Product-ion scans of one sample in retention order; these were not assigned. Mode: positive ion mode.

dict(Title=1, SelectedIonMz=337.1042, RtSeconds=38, Mz=[97.040, 126.053, 129.107, 136.077, 166.093, 168.103, 199.045, 218.086, 232.052, 236.114, 255.055, 273.125, 280.124, 289.057, 293.146, 317.193, 335.173, 337.103], ab=[48, 48, 61, 44, 74, 66, 42, 48, 46, 51, 51, 48, 55, 64, 51, 57, 50, 1000])

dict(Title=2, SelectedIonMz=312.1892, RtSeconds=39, Mz=[98.061, 116.071, 120.079, 126.054, 149.057, 166.087, 168.125, 169.129, 195.096, 197.123, 198.135, 213.084, 213.124, 214.129, 215.135, 266.923, 310.175, 312.191], ab=[30, 176, 67, 60, 97, 93, 28, 59, 31, 69, 28, 27, 1000, 257, 29, 30, 510, 186])

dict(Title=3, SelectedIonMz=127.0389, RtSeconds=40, Mz=[82.029, 82.067, 84.960, 127.038], ab=[37, 62, 188, 1000])

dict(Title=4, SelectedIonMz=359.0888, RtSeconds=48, Mz=[86.098, 116.072, 136.079, 144.102, 147.048, 186.926, 200.034, 213.086, 216.033, 217.958, 218.058, 235.002, 277.139, 280.240, 308.081, 322.904, 341.302, 359.087], ab=[169, 1000, 128, 95, 108, 112, 95, 115, 500, 95, 230, 88, 142, 88, 125, 98, 84, 402])

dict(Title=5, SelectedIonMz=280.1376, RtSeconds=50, Mz=[84.045, 91.055, 104.055, 114.056, 116.070, 117.073, 119.049, 130.049, 132.072, 133.032, 136.076, 137.077, 147.044, 150.058, 170.059, 234.115, 262.072, 262.102], ab=[39, 39, 49, 31, 711, 104, 128, 31, 30, 34, 1000, 101, 28, 170, 30, 31, 47, 26])

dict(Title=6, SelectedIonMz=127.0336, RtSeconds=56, Mz=[84.044, 84.959, 85.031, 95.047, 102.970, 109.050, 124.011], ab=[279, 1000, 200, 164, 136, 150, 186])

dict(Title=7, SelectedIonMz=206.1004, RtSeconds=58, Mz=[111.047, 117.070, 118.064, 130.066, 132.078, 142.065, 143.078, 144.079, 145.081, 146.060, 147.064, 159.094, 160.087, 166.005, 170.060, 188.070, 189.073, 189.128], ab=[29, 49, 139, 33, 109, 25, 31, 144, 37, 295, 74, 103, 26, 50, 131, 1000, 135, 29])

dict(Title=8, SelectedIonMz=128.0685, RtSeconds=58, Mz=[111.085, 120.017, 128.070], ab=[328, 492, 1000])

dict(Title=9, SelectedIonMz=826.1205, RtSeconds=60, Mz=[166.073, 188.071, 205.096, 206.097, 248.914, 267.938, 287.136, 309.962, 351.954, 390.989, 393.971, 455.981, 477.991, 539.996, 558.018, 622.028, 623.030, 644.010], ab=[28, 126, 259, 57, 36, 26, 28, 30, 30, 26, 26, 32, 29, 80, 75, 1000, 109, 90])

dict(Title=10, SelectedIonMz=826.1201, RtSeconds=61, Mz=[146.058, 188.070, 189.074, 205.096, 206.097, 247.936, 336.943, 393.962, 414.981, 475.982, 477.989, 540.000, 558.000, 621.951, 622.030, 622.954, 623.035, 644.011], ab=[37, 250, 52, 244, 54, 35, 28, 40, 32, 28, 57, 93, 51, 33, 1000, 28, 148, 63])

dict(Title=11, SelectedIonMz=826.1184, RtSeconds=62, Mz=[146.060, 164.026, 188.070, 205.097, 206.103, 457.989, 475.996, 477.995, 487.854, 514.223, 540.001, 558.012, 622.027, 623.019, 624.029, 644.015, 654.326, 824.131], ab=[52, 26, 213, 250, 27, 20, 40, 28, 23, 25, 32, 42, 1000, 77, 25, 20, 26, 20])

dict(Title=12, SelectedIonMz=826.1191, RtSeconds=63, Mz=[118.064, 146.057, 188.030, 188.070, 203.048, 205.096, 206.096, 245.938, 331.955, 455.994, 475.998, 477.991, 540.005, 558.034, 587.562, 622.026, 623.030, 624.028], ab=[27, 36, 23, 268, 22, 302, 57, 22, 23, 23, 24, 45, 33, 25, 23, 1000, 108, 55])

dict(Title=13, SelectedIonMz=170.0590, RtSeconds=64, Mz=[81.071, 96.015, 106.030, 130.011, 142.064, 148.022, 150.144, 170.061], ab=[97, 90, 76, 118, 55, 62, 107, 1000])

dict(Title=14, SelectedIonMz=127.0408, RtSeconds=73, Mz=[84.962, 86.958, 108.046, 112.098, 120.983, 124.036, 127.038], ab=[464, 96, 127, 77, 105, 90, 1000])

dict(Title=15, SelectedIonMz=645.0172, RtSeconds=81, Mz=[257.062, 260.717, 313.094, 318.970, 360.007, 373.973, 389.185, 466.992, 472.391, 476.068, 521.365, 524.842, 539.564, 581.806, 586.401, 605.567, 613.955, 622.033], ab=[785, 1000, 524, 619, 547, 500, 595, 619, 524, 619, 666, 738, 571, 500, 595, 500, 547, 714])

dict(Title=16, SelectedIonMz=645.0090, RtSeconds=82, Mz=[216.056, 337.102, 349.162, 352.076, 352.956, 370.991, 434.362, 434.388, 438.934, 492.746, 496.318, 504.069, 536.061, 565.123, 598.827, 603.071, 621.931, 645.003], ab=[1000, 454, 545, 636, 773, 454, 454, 591, 863, 477, 523, 523, 682, 477, 500, 591, 545, 977])

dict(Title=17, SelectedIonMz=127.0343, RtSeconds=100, Mz=[84.961, 86.956, 97.991, 102.970, 108.044, 110.061, 116.950, 120.983], ab=[1000, 180, 141, 485, 172, 211, 156, 156])

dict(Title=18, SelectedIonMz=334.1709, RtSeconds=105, Mz=[89.062, 99.980, 132.104, 133.070, 149.061, 163.037, 170.059, 183.000, 188.069, 197.009, 205.060, 232.028, 262.121, 283.068, 296.167, 316.048, 316.110, 325.921], ab=[194, 105, 94, 188, 1000, 126, 99, 120, 126, 141, 131, 162, 110, 141, 110, 183, 162, 120])

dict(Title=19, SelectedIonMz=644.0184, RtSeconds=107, Mz=[126.057, 167.031, 202.944, 248.916, 388.993, 434.085, 486.086, 495.580, 537.426, 546.926, 550.811, 572.665, 592.512, 603.020, 611.945, 623.599, 641.009, 644.011], ab=[46, 40, 47, 42, 39, 49, 39, 46, 46, 61, 39, 45, 39, 43, 39, 43, 105, 1000])

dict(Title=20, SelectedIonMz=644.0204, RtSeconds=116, Mz=[138.055, 163.030, 171.068, 185.133, 301.016, 336.900, 364.876, 365.139, 383.050, 387.000, 422.985, 435.987, 457.539, 474.461, 497.021, 516.985, 541.139, 594.138], ab=[667, 556, 645, 623, 556, 645, 667, 556, 889, 578, 578, 645, 556, 823, 756, 556, 956, 1000])

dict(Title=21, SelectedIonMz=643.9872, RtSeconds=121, Mz=[191.075, 213.915, 229.073, 342.026, 354.813, 394.890, 404.933, 412.142, 445.863, 463.550, 469.079, 473.021, 530.816, 567.918, 568.131, 617.068, 627.554, 641.007], ab=[893, 574, 553, 574, 596, 510, 532, 638, 745, 702, 510, 553, 596, 723, 617, 510, 553, 1000])

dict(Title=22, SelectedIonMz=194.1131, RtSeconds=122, Mz=[81.037, 116.966, 126.026, 128.020, 128.984, 135.044, 136.976, 137.018, 141.970, 168.127, 168.997, 169.971, 170.972, 179.004, 194.116], ab=[63, 40, 98, 60, 48, 179, 55, 48, 58, 73, 43, 55, 60, 116, 1000])

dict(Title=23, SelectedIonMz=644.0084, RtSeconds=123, Mz=[252.126, 299.007, 312.186, 342.369, 360.992, 377.129, 392.935, 450.978, 480.205, 483.150, 486.872, 501.760, 522.907, 529.735, 561.564, 640.328, 642.311, 644.011], ab=[64, 62, 80, 62, 85, 77, 64, 72, 62, 67, 77, 85, 67, 72, 121, 69, 64, 1000])

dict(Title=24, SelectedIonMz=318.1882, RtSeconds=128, Mz=[85.030, 104.048, 136.073, 145.063, 149.027, 149.060, 150.063, 157.082, 175.093, 201.119, 212.132, 222.092, 243.072, 255.968, 259.110, 278.175, 284.136, 318.192], ab=[144, 81, 125, 94, 84, 150, 169, 100, 153, 97, 81, 81, 159, 97, 162, 103, 84, 1000])

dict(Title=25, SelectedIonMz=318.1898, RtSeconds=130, Mz=[83.087, 84.963, 117.068, 126.092, 141.104, 150.065, 151.073, 155.087, 157.088, 173.999, 174.045, 178.092, 247.096, 254.950, 257.072, 260.977, 263.136, 318.189], ab=[58, 49, 70, 53, 66, 58, 54, 47, 70, 56, 70, 56, 68, 47, 58, 51, 80, 1000])

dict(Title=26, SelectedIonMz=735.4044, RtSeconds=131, Mz=[169.097, 177.067, 266.156, 274.134, 282.010, 337.218, 365.217, 366.228, 368.994, 371.195, 372.203, 395.911, 462.258, 482.004, 493.157, 575.667, 601.899, 735.406], ab=[95, 121, 101, 231, 101, 104, 251, 98, 95, 840, 121, 101, 112, 107, 124, 86, 86, 1000])

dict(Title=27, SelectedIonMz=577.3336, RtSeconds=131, Mz=[141.100, 169.097, 213.124, 214.129, 243.027, 248.138, 266.106, 266.152, 267.147, 276.828, 311.876, 365.218, 481.135, 495.057, 506.300, 507.299, 575.080, 577.332], ab=[87, 169, 662, 82, 48, 40, 48, 130, 54, 39, 40, 323, 41, 41, 42, 43, 77, 1000])

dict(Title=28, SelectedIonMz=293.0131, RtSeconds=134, Mz=[97.101, 116.003, 145.955, 152.988, 166.105, 169.047, 183.997, 196.095, 237.075, 241.037, 246.846, 246.931, 248.078, 260.077, 266.070, 271.037, 278.192, 293.013], ab=[60, 91, 51, 97, 114, 54, 71, 83, 63, 154, 51, 54, 109, 69, 74, 66, 80, 1000])

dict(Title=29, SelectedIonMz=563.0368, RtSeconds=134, Mz=[187.156, 239.967, 271.030, 290.010, 293.014, 294.016, 295.016, 310.177, 311.028, 334.039, 334.161, 344.999, 363.025, 416.324, 439.491, 446.249, 542.299, 560.243], ab=[54, 39, 82, 42, 1000, 147, 101, 46, 113, 66, 65, 42, 76, 46, 47, 42, 51, 53])

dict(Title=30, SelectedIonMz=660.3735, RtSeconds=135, Mz=[79.111, 127.087, 155.082, 181.134, 213.125, 252.135, 266.185, 271.033, 329.762, 349.185, 391.232, 406.915, 407.226, 420.263, 448.251, 489.215, 506.295, 660.370], ab=[56, 150, 213, 117, 381, 152, 157, 99, 52, 154, 62, 51, 55, 107, 343, 59, 178, 1000])

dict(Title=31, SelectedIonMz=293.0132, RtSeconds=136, Mz=[155.020, 180.097, 192.016, 195.032, 196.041, 207.069, 218.012, 235.108, 238.122, 241.030, 242.048, 248.995, 251.056, 268.949, 269.032, 288.015, 291.123, 293.012], ab=[34, 32, 30, 61, 33, 33, 38, 37, 32, 37, 34, 37, 30, 34, 60, 34, 77, 1000])

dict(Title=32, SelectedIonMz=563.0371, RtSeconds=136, Mz=[229.155, 236.142, 271.031, 284.956, 292.937, 293.013, 294.016, 295.014, 311.020, 312.034, 325.371, 356.220, 388.945, 403.708, 410.007, 437.014, 447.914, 560.954], ab=[40, 42, 44, 54, 41, 1000, 47, 151, 101, 51, 42, 42, 38, 53, 41, 41, 45, 46])

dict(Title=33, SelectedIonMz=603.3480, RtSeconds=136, Mz=[108.034, 167.117, 180.950, 197.131, 213.123, 243.853, 294.188, 337.103, 363.235, 391.239, 392.237, 410.254, 446.446, 488.179, 506.304, 507.303, 600.718, 603.349], ab=[110, 127, 110, 175, 477, 114, 214, 776, 218, 224, 123, 185, 133, 182, 273, 211, 107, 1000])

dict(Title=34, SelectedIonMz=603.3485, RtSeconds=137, Mz=[126.055, 144.063, 195.123, 213.122, 334.141, 337.100, 343.118, 362.424, 391.231, 392.234, 430.901, 448.049, 465.150, 476.995, 499.113, 506.301, 600.308, 603.348], ab=[135, 97, 106, 364, 132, 258, 100, 95, 126, 181, 112, 100, 106, 140, 100, 232, 100, 1000])

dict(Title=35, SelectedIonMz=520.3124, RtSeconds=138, Mz=[86.095, 116.067, 167.117, 183.150, 184.135, 195.108, 211.141, 213.124, 214.123, 308.208, 310.176, 311.184, 407.182, 407.228, 408.235, 518.276, 518.547, 520.312], ab=[40, 31, 46, 116, 18, 37, 143, 327, 47, 25, 514, 72, 20, 231, 72, 25, 19, 1000])

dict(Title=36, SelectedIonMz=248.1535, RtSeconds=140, Mz=[115.108, 117.028, 140.992, 146.037, 155.116, 163.042, 195.030, 210.070, 212.169, 213.043, 222.853, 225.091, 226.096, 229.203, 230.206, 239.785, 240.139, 248.153], ab=[68, 66, 70, 82, 135, 62, 78, 96, 109, 66, 105, 1000, 129, 275, 84, 66, 76, 751])

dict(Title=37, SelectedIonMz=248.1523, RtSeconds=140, Mz=[84.078, 112.113, 119.050, 120.055, 129.137, 130.140, 147.045, 154.081, 155.117, 156.119, 178.080, 203.218, 225.092, 226.064, 226.094, 228.157, 229.204, 248.151], ab=[101, 199, 174, 120, 121, 82, 283, 98, 281, 75, 79, 81, 732, 73, 204, 110, 272, 1000])

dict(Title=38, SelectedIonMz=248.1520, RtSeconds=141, Mz=[81.006, 107.048, 112.112, 119.050, 120.056, 129.138, 131.048, 147.044, 155.119, 184.178, 204.108, 210.066, 225.092, 226.091, 229.172, 229.203, 230.207, 248.151], ab=[65, 52, 120, 168, 62, 136, 123, 175, 551, 63, 52, 105, 1000, 173, 76, 210, 53, 846])

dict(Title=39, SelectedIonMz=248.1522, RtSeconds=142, Mz=[112.114, 119.050, 120.053, 129.140, 147.043, 155.118, 156.124, 163.032, 207.081, 210.064, 212.176, 225.090, 226.094, 227.149, 229.203, 230.202, 240.141, 248.151], ab=[79, 99, 63, 152, 46, 291, 37, 37, 47, 47, 64, 975, 185, 79, 501, 89, 150, 1000])

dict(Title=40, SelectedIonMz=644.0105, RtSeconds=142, Mz=[202.058, 215.104, 216.135, 243.941, 276.179, 325.029, 329.036, 396.478, 535.030, 553.069, 555.155, 569.176, 577.289, 585.002, 595.224, 622.015, 639.974, 644.007], ab=[65, 70, 70, 57, 70, 74, 115, 91, 61, 78, 78, 57, 65, 63, 72, 59, 57, 1000])

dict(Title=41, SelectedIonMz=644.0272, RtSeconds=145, Mz=[188.088, 204.022, 287.005, 299.976, 314.170, 367.816, 389.007, 396.778, 442.427, 455.013, 468.168, 505.885, 523.563, 536.842, 581.929, 594.272, 622.035, 640.976], ab=[658, 605, 842, 842, 974, 789, 631, 711, 868, 631, 684, 631, 1000, 737, 684, 815, 895, 631])

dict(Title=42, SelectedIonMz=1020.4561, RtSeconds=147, Mz=[169.070, 213.126, 256.122, 270.144, 301.125, 372.206, 385.160, 394.173, 402.177, 504.207, 557.267, 605.258, 645.262, 671.320, 874.394, 875.404, 876.395, 1020.453], ab=[104, 309, 116, 197, 116, 93, 131, 102, 171, 135, 129, 108, 93, 298, 343, 99, 104, 1000])

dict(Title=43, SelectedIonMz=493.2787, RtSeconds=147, Mz=[119.052, 120.061, 155.117, 212.170, 225.092, 237.094, 251.068, 252.067, 253.090, 265.084, 266.088, 267.086, 434.752, 450.242, 466.269, 467.274, 476.258, 493.278], ab=[99, 87, 132, 101, 185, 85, 209, 77, 138, 268, 114, 85, 85, 110, 170, 136, 103, 1000])

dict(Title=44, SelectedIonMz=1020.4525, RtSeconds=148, Mz=[213.124, 214.128, 270.131, 273.132, 274.131, 371.163, 371.196, 397.166, 538.267, 567.268, 662.277, 663.276, 665.118, 671.305, 870.425, 874.396, 875.410, 1020.445], ab=[698, 162, 104, 241, 140, 107, 165, 116, 113, 101, 104, 101, 113, 281, 110, 323, 146, 1000])

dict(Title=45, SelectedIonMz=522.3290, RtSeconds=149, Mz=[120.077, 121.923, 147.046, 183.149, 195.114, 203.104, 213.121, 215.139, 279.127, 308.194, 310.177, 312.187, 313.196, 409.248, 440.115, 503.771, 520.310, 522.327], ab=[91, 111, 116, 207, 175, 254, 118, 236, 135, 96, 126, 443, 99, 150, 123, 99, 180, 1000])

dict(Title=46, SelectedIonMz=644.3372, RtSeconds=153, Mz=[130.067, 195.970, 201.085, 213.128, 215.132, 254.004, 329.243, 337.703, 377.723, 417.468, 434.101, 509.247, 513.280, 532.501, 538.795, 540.004, 543.521, 552.756], ab=[271, 318, 217, 1000, 310, 225, 248, 217, 217, 248, 256, 248, 217, 271, 411, 302, 271, 233])

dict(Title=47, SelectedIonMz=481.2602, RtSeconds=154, Mz=[116.077, 137.110, 152.041, 157.039, 161.062, 167.011, 209.758, 211.054, 235.051, 303.171, 333.736, 342.173, 382.102, 439.121, 451.468, 479.238, 479.498, 481.258], ab=[128, 91, 84, 104, 94, 168, 111, 97, 91, 134, 111, 97, 154, 91, 121, 158, 114, 1000])

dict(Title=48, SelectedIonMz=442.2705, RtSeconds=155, Mz=[107.051, 147.043, 149.061, 205.133, 206.118, 207.121, 221.140, 223.143, 260.164, 276.203, 277.190, 278.192, 294.217, 295.218, 424.256, 425.247, 440.253, 442.269], ab=[30, 28, 23, 54, 480, 58, 18, 39, 20, 52, 87, 25, 86, 17, 19, 39, 79, 1000])

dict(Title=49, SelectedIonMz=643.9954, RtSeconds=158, Mz=[213.125, 248.911, 251.176, 253.088, 280.085, 312.051, 319.131, 320.002, 368.925, 387.175, 495.105, 505.616, 524.377, 546.210, 566.067, 595.884, 607.345, 623.058], ab=[1000, 161, 168, 161, 174, 155, 155, 168, 205, 199, 174, 199, 161, 161, 186, 174, 174, 186])

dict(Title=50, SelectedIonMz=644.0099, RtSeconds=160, Mz=[112.088, 202.111, 213.125, 267.059, 327.005, 340.100, 386.915, 426.936, 449.071, 513.619, 514.144, 524.286, 530.000, 560.034, 578.954, 579.403, 602.024, 644.012], ab=[80, 88, 88, 119, 72, 105, 75, 91, 88, 110, 91, 77, 86, 108, 91, 83, 191, 1000])

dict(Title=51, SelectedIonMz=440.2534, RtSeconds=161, Mz=[119.050, 147.045, 148.047, 203.116, 206.117, 207.127, 220.134, 223.143, 274.193, 275.182, 276.907, 277.191, 292.200, 294.217, 295.220, 423.222, 438.238, 440.253], ab=[65, 265, 59, 38, 328, 69, 30, 36, 33, 52, 34, 150, 81, 336, 75, 63, 117, 1000])

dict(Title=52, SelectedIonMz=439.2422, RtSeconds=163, Mz=[91.056, 119.049, 147.044, 148.048, 204.102, 205.108, 206.116, 218.118, 275.174, 276.210, 277.190, 292.202, 293.205, 294.219, 295.219, 423.194, 423.224, 439.243], ab=[79, 118, 962, 120, 728, 146, 508, 92, 110, 55, 100, 1000, 102, 319, 67, 83, 116, 656])

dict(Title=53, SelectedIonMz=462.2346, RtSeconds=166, Mz=[105.072, 209.104, 213.035, 245.075, 248.105, 263.144, 268.815, 275.022, 328.199, 373.891, 379.108, 389.903, 392.457, 416.827, 426.421, 459.229, 460.220, 462.235], ab=[82, 72, 58, 70, 60, 60, 64, 93, 62, 56, 72, 56, 56, 58, 58, 60, 632, 1000])

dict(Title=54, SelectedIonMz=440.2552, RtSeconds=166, Mz=[119.049, 147.044, 148.048, 201.057, 203.119, 204.101, 205.106, 206.118, 221.131, 274.191, 275.175, 277.190, 292.201, 293.206, 294.218, 422.161, 438.239, 440.253], ab=[93, 588, 47, 41, 52, 279, 54, 109, 37, 34, 105, 60, 333, 60, 170, 29, 626, 1000])

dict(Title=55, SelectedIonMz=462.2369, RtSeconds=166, Mz=[136.072, 145.050, 161.007, 195.074, 202.081, 229.159, 249.152, 264.007, 281.688, 324.660, 358.311, 370.094, 442.544, 445.187, 449.545, 458.907, 460.224, 462.233], ab=[97, 97, 90, 100, 93, 143, 110, 97, 90, 90, 153, 100, 123, 140, 100, 87, 667, 1000])

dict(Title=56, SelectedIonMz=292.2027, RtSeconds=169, Mz=[86.097, 135.117, 136.933, 141.085, 144.956, 147.045, 148.049, 154.905, 163.088, 181.925, 204.099, 205.103, 221.136, 248.106, 255.192, 267.141, 275.174, 292.201], ab=[73, 45, 47, 43, 65, 707, 108, 57, 53, 41, 312, 51, 108, 43, 61, 49, 289, 1000])

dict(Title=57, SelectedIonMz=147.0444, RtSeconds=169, Mz=[91.057, 92.059, 119.050, 122.020, 124.007, 125.023, 132.044, 145.036, 147.043], ab=[140, 33, 173, 42, 40, 27, 51, 30, 1000])

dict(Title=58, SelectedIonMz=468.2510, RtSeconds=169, Mz=[119.050, 146.063, 147.041, 177.054, 204.103, 214.154, 234.097, 242.144, 275.175, 292.200, 293.197, 302.965, 316.766, 322.220, 338.653, 339.169, 397.174, 468.248], ab=[110, 175, 134, 447, 197, 101, 99, 134, 110, 162, 99, 112, 142, 167, 101, 255, 101, 1000])

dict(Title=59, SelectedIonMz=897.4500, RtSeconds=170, Mz=[265.142, 347.085, 390.910, 460.154, 460.221, 460.359, 461.223, 462.229, 462.368, 525.569, 547.835, 560.232, 616.446, 650.565, 709.636, 745.913, 757.222, 846.417], ab=[77, 92, 83, 104, 1000, 92, 417, 95, 112, 77, 98, 86, 89, 89, 98, 95, 95, 83])

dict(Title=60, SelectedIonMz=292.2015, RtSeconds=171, Mz=[135.046, 147.046, 148.049, 163.022, 163.040, 200.110, 204.100, 207.987, 221.129, 246.128, 247.124, 249.100, 262.134, 272.109, 275.178, 276.213, 290.214, 292.201], ab=[51, 333, 57, 51, 80, 76, 520, 68, 121, 98, 104, 59, 53, 57, 247, 63, 59, 1000])

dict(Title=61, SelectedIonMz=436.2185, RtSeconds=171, Mz=[119.050, 120.053, 129.142, 146.037, 147.044, 148.049, 172.147, 203.117, 204.101, 205.103, 221.129, 274.189, 275.177, 292.202, 293.205, 367.165, 421.204, 436.223], ab=[123, 34, 24, 20, 1000, 42, 21, 43, 630, 67, 107, 77, 179, 486, 59, 32, 33, 55])

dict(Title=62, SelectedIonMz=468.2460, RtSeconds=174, Mz=[119.048, 145.026, 147.045, 148.044, 177.055, 178.058, 204.104, 218.115, 234.112, 251.141, 274.190, 275.180, 292.202, 293.204, 304.199, 305.185, 322.214, 468.249], ab=[40, 94, 212, 35, 409, 28, 87, 24, 89, 26, 45, 25, 175, 57, 77, 52, 120, 1000])

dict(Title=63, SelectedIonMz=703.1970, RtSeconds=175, Mz=[152.053, 162.056, 190.049, 208.059, 213.130, 244.137, 283.748, 316.073, 317.078, 319.093, 334.096, 369.087, 530.801, 579.956, 585.154, 644.009, 645.021, 703.193], ab=[134, 759, 472, 280, 205, 104, 104, 225, 140, 121, 270, 111, 166, 104, 114, 456, 215, 1000])

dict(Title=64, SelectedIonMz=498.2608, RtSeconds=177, Mz=[86.093, 129.139, 138.060, 145.007, 145.028, 177.053, 177.999, 235.118, 256.980, 263.044, 301.105, 310.180, 322.207, 323.217, 425.309, 480.243, 483.240, 498.259], ab=[111, 90, 111, 121, 253, 869, 142, 97, 121, 100, 104, 93, 329, 149, 97, 163, 111, 1000])

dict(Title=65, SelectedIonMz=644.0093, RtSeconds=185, Mz=[129.060, 140.108, 153.146, 159.090, 235.048, 337.200, 341.229, 394.950, 411.823, 434.099, 443.119, 512.035, 529.966, 543.132, 557.285, 640.996, 642.261, 644.008], ab=[90, 93, 93, 99, 112, 109, 93, 99, 103, 99, 87, 96, 119, 109, 135, 215, 106, 1000])

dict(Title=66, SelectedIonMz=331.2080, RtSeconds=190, Mz=[91.049, 129.055, 149.059, 150.071, 160.910, 162.069, 166.084, 183.083, 219.055, 239.240, 255.095, 256.929, 265.081, 275.915, 309.021, 329.135, 329.195, 331.209], ab=[28, 23, 259, 33, 23, 24, 28, 25, 23, 28, 33, 23, 24, 23, 41, 32, 69, 1000])

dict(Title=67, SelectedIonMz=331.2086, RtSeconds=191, Mz=[97.107, 100.992, 116.110, 131.073, 149.059, 163.044, 182.988, 189.988, 200.124, 205.132, 228.900, 228.982, 248.108, 272.155, 276.136, 321.672, 329.188, 331.209], ab=[16, 13, 15, 16, 100, 14, 18, 16, 15, 16, 15, 13, 13, 19, 13, 16, 101, 1000])

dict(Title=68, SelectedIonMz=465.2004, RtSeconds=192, Mz=[135.120, 170.080, 179.011, 203.065, 240.981, 267.033, 282.050, 304.196, 352.999, 388.008, 396.941, 398.228, 416.651, 417.971, 433.941, 450.168, 463.183, 465.197], ab=[97, 93, 97, 156, 114, 97, 93, 159, 121, 104, 142, 100, 93, 93, 111, 131, 104, 1000])

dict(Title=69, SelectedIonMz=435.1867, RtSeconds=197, Mz=[141.125, 147.043, 199.837, 203.938, 241.960, 251.155, 253.124, 297.225, 311.162, 339.141, 342.148, 346.351, 363.831, 375.004, 391.150, 433.237, 433.265, 435.190], ab=[69, 67, 73, 69, 69, 146, 69, 79, 61, 73, 75, 79, 69, 67, 77, 103, 79, 1000])

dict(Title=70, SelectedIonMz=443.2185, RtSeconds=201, Mz=[145.031, 146.033, 163.072, 177.004, 177.054, 178.056, 237.970, 246.074, 267.166, 274.089, 304.976, 341.679, 355.063, 368.186, 373.947, 397.169, 401.149, 443.216], ab=[242, 189, 104, 94, 1000, 201, 113, 145, 201, 104, 94, 91, 101, 94, 94, 107, 94, 773])

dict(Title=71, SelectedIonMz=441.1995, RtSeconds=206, Mz=[84.086, 145.027, 163.040, 177.054, 178.057, 232.073, 265.118, 265.153, 266.156, 282.985, 287.101, 291.140, 303.083, 351.043, 364.946, 384.180, 415.011, 429.159], ab=[64, 380, 58, 1000, 135, 76, 146, 285, 125, 64, 57, 101, 84, 57, 64, 90, 66, 58])

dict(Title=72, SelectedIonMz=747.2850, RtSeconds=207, Mz=[174.052, 187.050, 207.065, 308.089, 397.691, 433.174, 434.177, 539.351, 552.620, 554.999, 569.212, 574.574, 622.042, 662.131, 664.051, 680.605, 689.742, 701.677], ab=[51, 47, 47, 54, 51, 1000, 181, 54, 54, 58, 51, 78, 58, 56, 79, 51, 51, 101])

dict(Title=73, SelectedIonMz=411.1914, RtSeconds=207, Mz=[117.033, 119.049, 145.030, 146.030, 147.044, 149.060, 177.055, 178.056, 220.915, 235.143, 236.146, 261.122, 265.155, 266.158, 291.139, 335.033, 381.995, 411.190], ab=[84, 75, 201, 56, 395, 43, 1000, 165, 29, 431, 77, 60, 281, 113, 53, 30, 33, 594])

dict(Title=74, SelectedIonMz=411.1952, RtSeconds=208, Mz=[115.086, 119.047, 145.034, 146.031, 147.043, 149.057, 173.131, 177.055, 178.060, 235.144, 261.123, 265.154, 275.993, 330.998, 347.854, 378.777, 387.671, 411.195], ab=[47, 52, 94, 62, 321, 52, 56, 1000, 48, 346, 97, 294, 47, 50, 43, 64, 43, 428])

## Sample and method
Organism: Homo sapiens
Instrument: impact
Preparation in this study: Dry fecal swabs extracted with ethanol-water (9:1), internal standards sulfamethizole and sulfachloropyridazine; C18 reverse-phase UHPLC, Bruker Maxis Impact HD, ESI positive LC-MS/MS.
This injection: extract: ethanol-water (9:1); clinical group: healthy; time: day 6; method: C18 reverse phase, ESI positive, Maxis Impact HD; material: feces
Data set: Malawi Legume Study
Tags: Stool, metabolomics
